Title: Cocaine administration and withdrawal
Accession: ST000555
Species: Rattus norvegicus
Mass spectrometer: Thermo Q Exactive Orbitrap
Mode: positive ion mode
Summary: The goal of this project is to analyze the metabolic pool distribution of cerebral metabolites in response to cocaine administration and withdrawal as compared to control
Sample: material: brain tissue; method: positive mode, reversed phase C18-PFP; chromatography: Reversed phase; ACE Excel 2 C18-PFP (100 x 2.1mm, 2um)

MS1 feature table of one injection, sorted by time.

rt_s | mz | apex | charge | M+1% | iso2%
163 | 762.0 | 3.6e4 | - | - | -
163 | 579.9 | 3.4e4 | - | - | -
163 | 604.1 | 3.3e4 | - | - | -
163 | 233.2 | 2.9e4 | - | - | -
163 | 801.7 | 2.7e4 | - | - | -
163 | 232.2 | 2.6e4 | - | - | -
163 | 415.4 | 2.6e4 | - | - | -
163 | 367.8 | 1.2e5 | - | - | -
163 | 856.4 | 5.4e4 | - | - | -
163 | 724.4 | 4.6e4 | - | - | -
163 | 331.0 | 3.0e4 | - | - | -
163 | 301.0 | 2.9e4 | - | - | -
163 | 94.3 | 2.7e4 | - | - | -
163 | 462.0 | 2.7e4 | - | - | -
163 | 802.5 | 2.6e4 | - | - | -
164 | 230.8 | 1.2e5 | - | - | -
164 | 154.2 | 1.1e5 | - | - | -
164 | 259.8 | 1.0e5 | - | - | -
164 | 231.6 | 7.7e4 | - | - | -
164 | 350.0 | 7.0e4 | - | - | -
164 | 368.9 | 5.7e4 | - | - | -
164 | 859.5 | 5.6e4 | - | - | -
164 | 384.0 | 5.4e4 | 1 | 38 | -
164 | 722.8 | 4.9e4 | - | - | -
164 | 156.2 | 4.9e4 | - | - | -
164 | 262.0 | 4.4e4 | - | - | -
164 | 344.0 | 4.1e4 | 1 | 36 | -
164 | 353.0 | 4.0e4 | - | - | -
164 | 849.3 | 3.4e4 | - | - | -
164 | 425.7 | 3.3e4 | - | - | -
164 | 851.6 | 3.2e4 | - | - | -
164 | 380.0 | 3.2e4 | - | - | -
164 | 466.3 | 2.8e4 | - | - | -
164 | 559.5 | 1.3e5 | - | - | -
164 | 350.9 | 1.2e5 | 1 | 26 | -
164 | 939.6 | 1.0e5 | 1 | 36 | -
164 | 369.8 | 4.1e4 | - | - | -
164 | 230.4 | 4.1e4 | - | - | -
164 | 570.3 | 2.9e4 | - | - | -
164 | 899.5 | 2.8e4 | - | - | -
164 | 937.4 | 2.7e4 | - | - | -
165 | 699.6 | 9.7e4 | - | - | -
165 | 837.0 | 6.9e4 | - | - | -
165 | 721.9 | 4.8e4 | - | - | -
165 | 985.0 | 4.6e4 | - | - | -
165 | 700.1 | 4.3e4 | - | - | -
165 | 882.6 | 4.3e4 | - | - | -
165 | 907.8 | 4.1e4 | - | - | -
165 | 662.9 | 3.6e4 | - | - | -
165 | 763.9 | 3.5e4 | - | - | -
165 | 552.5 | 3.3e4 | - | - | -
165 | 701.0 | 3.2e4 | - | - | -
165 | 680.7 | 2.8e4 | - | - | -
165 | 777.5 | 2.7e4 | - | - | -
165 | 865.6 | 1.1e5 | 1 | 29 | -
165 | 692.8 | 1.0e5 | - | - | -
165 | 705.5 | 6.1e4 | - | - | -
165 | 662.3 | 5.1e4 | - | - | -
165 | 704.7 | 5.0e4 | - | - | -
165 | 457.3 | 4.4e4 | 1 | 43 | -
165 | 701.4 | 3.4e4 | 1 | 67 | -
165 | 658.3 | 3.4e4 | - | - | -
165 | 864.6 | 3.2e4 | - | - | -
165 | 577.6 | 3.1e4 | - | - | -
165 | 892.3 | 3.1e4 | - | - | -
165 | 577.0 | 3.1e4 | - | - | -
165 | 894.6 | 2.9e4 | - | - | -
165 | 438.0 | 1.1e5 | - | - | -
165 | 672.4 | 5.9e4 | - | - | -
165 | 669.3 | 5.8e4 | - | - | -
165 | 543.2 | 5.0e4 | - | - | -
165 | 659.1 | 3.4e4 | - | - | -
165 | 697.1 | 3.0e4 | - | - | -
165 | 681.1 | 2.8e4 | - | - | -
165 | 538.0 | 2.7e4 | - | - | -
166 | 495.5 | 8.5e4 | 1 | 19 | -
166 | 824.0 | 4.6e4 | - | - | -
166 | 653.2 | 4.3e4 | - | - | -
166 | 543.8 | 3.6e4 | 1 | 45 | -
166 | 340.3 | 3.1e4 | - | - | -
166 | 518.5 | 2.7e4 | - | - | -
166 | 618.4 | 1.0e5 | - | - | -
166 | 660.3 | 6.9e4 | 1 | 39 | -
166 | 594.4 | 5.1e4 | 1 | 56 | -
166 | 536.8 | 3.9e4 | - | - | -
167 | 302.2 | 4.1e4 | - | - | -
167 | 240.1 | 5.6e4 | - | - | -
167 | 824.6 | 5.1e4 | - | - | -
167 | 332.1 | 5.0e4 | - | - | -
167 | 683.1 | 4.1e4 | - | - | -
167 | 622.3 | 3.4e4 | - | - | -
167 | 826.0 | 3.1e4 | - | - | -
167 | 657.3 | 2.7e4 | - | - | -
167 | 750.8 | 5.2e4 | - | - | -
167 | 800.8 | 4.8e4 | - | - | -
167 | 334.1 | 4.4e4 | - | - | -
167 | 790.3 | 3.1e4 | - | - | -
168 | 493.6 | 9.0e4 | 1 | 20 | -
168 | 323.2 | 8.6e4 | 1 | 26 | -
168 | 928.1 | 5.3e4 | - | - | -
168 | 536.0 | 5.3e4 | - | - | -
168 | 531.7 | 4.8e4 | - | - | -
168 | 836.8 | 4.0e4 | - | - | -
168 | 714.0 | 3.8e4 | - | - | -
168 | 947.5 | 2.9e4 | - | - | -
168 | 629.9 | 2.7e4 | - | - | -
168 | 751.5 | 7.1e4 | - | - | -
168 | 860.2 | 5.8e4 | - | - | -
168 | 643.2 | 5.2e4 | - | - | -
168 | 619.3 | 4.9e4 | - | - | -
168 | 753.0 | 4.6e4 | 1 | 71 | -
168 | 531.2 | 3.0e4 | - | - | -
168 | 451.1 | 2.8e4 | - | - | -
168 | 179.2 | 2.7e4 | - | - | -
168 | 600.7 | 2.7e4 | - | - | -
168 | 730.4 | 2.7e4 | - | - | -
169 | 803.5 | 1.1e5 | - | - | -
169 | 178.1 | 1.0e5 | - | - | -
169 | 161.1 | 8.8e4 | - | - | -
169 | 492.2 | 8.5e4 | - | - | -
169 | 165.3 | 8.3e4 | - | - | -
169 | 897.3 | 4.8e4 | 1 | 67 | -
169 | 872.5 | 4.6e4 | - | - | -
169 | 194.2 | 4.4e4 | - | - | -
169 | 601.0 | 4.3e4 | - | - | -
169 | 524.4 | 4.2e4 | - | - | -
169 | 665.1 | 3.3e4 | - | - | -
169 | 883.3 | 3.0e4 | - | - | -
169 | 694.4 | 2.9e4 | - | - | -
169 | 745.6 | 2.8e4 | - | - | -
169 | 652.2 | 1.2e5 | - | - | -
169 | 727.3 | 9.3e4 | - | - | -
169 | 762.0 | 6.2e4 | - | - | -
169 | 873.6 | 6.1e4 | - | - | -
169 | 371.2 | 5.7e4 | 1 | 27 | -
169 | 393.3 | 4.1e4 | 1 | 37 | -
169 | 522.0 | 3.3e4 | 1 | 49 | -
169 | 700.7 | 3.3e4 | - | - | -
169 | 767.9 | 2.7e4 | - | - | -
170 | 874.3 | 5.9e4 | - | - | -
170 | 340.3 | 5.8e4 | - | - | -
170 | 216.1 | 4.5e4 | - | - | -
170 | 950.3 | 4.5e4 | - | - | -
170 | 486.4 | 3.9e4 | - | - | -
170 | 430.3 | 3.6e4 | 1 | 37 | -
170 | 869.0 | 3.2e4 | - | - | -
170 | 459.0 | 2.9e4 | - | - | -
170 | 979.0 | 2.7e4 | - | - | -
170 | 710.1 | 2.6e4 | - | - | -
170 | 583.2 | 2.6e4 | - | - | -
170 | 679.3 | 1.1e5 | - | - | -
170 | 610.1 | 8.3e4 | 1 | 24 | -
170 | 574.5 | 6.8e4 | - | - | -
170 | 561.3 | 6.2e4 | - | - | -
170 | 896.6 | 4.3e4 | - | - | -
170 | 454.4 | 4.2e4 | - | - | -
170 | 813.0 | 3.6e4 | 1 | 50 | -
170 | 488.4 | 3.1e4 | - | - | -
170 | 767.1 | 3.1e4 | - | - | -
170 | 564.9 | 2.7e4 | - | - | -
170 | 532.6 | 2.7e4 | - | - | -
170 | 698.2 | 1.2e5 | - | - | -
170 | 524.1 | 6.6e4 | - | - | -
170 | 791.9 | 3.6e4 | - | - | -
170 | 315.3 | 3.6e4 | - | - | -
170 | 980.0 | 2.8e4 | - | - | -
170 | 511.6 | 2.6e4 | - | - | -
171 | 820.2 | 5.9e4 | - | - | -
171 | 660.7 | 4.9e4 | - | - | -
171 | 868.0 | 4.4e4 | - | - | -
171 | 638.3 | 3.3e4 | - | - | -
171 | 606.5 | 3.2e4 | - | - | -
171 | 495.1 | 2.8e4 | - | - | -
171 | 237.2 | 2.7e4 | - | - | -
171 | 508.2 | 1.2e5 | - | - | -
171 | 339.2 | 9.4e4 | - | - | -
171 | 682.3 | 7.2e4 | - | - | -
171 | 651.1 | 7.2e4 | - | - | -
171 | 570.7 | 6.1e4 | - | - | -
171 | 636.4 | 4.4e4 | - | - | -
171 | 852.9 | 4.4e4 | - | - | -
171 | 615.0 | 4.2e4 | - | - | -
171 | 333.2 | 4.0e4 | - | - | -
171 | 880.9 | 3.7e4 | - | - | -
171 | 276.2 | 3.6e4 | - | - | -
171 | 746.8 | 2.8e4 | - | - | -
171 | 840.9 | 2.6e4 | - | - | -
172 | 717.5 | 8.4e4 | - | - | -
172 | 846.7 | 6.6e4 | - | - | -
172 | 267.2 | 4.8e4 | - | - | -
172 | 852.4 | 4.3e4 | - | - | -
172 | 637.3 | 4.1e4 | - | - | -
172 | 738.3 | 4.0e4 | - | - | -
172 | 630.4 | 3.9e4 | - | - | -
172 | 693.3 | 3.8e4 | - | - | -
172 | 334.2 | 2.6e4 | - | - | -
172 | 594.1 | 1.2e5 | - | - | -
172 | 890.6 | 8.9e4 | - | - | -
172 | 830.2 | 7.4e4 | - | - | -
172 | 399.3 | 6.7e4 | 1 | 21 | -
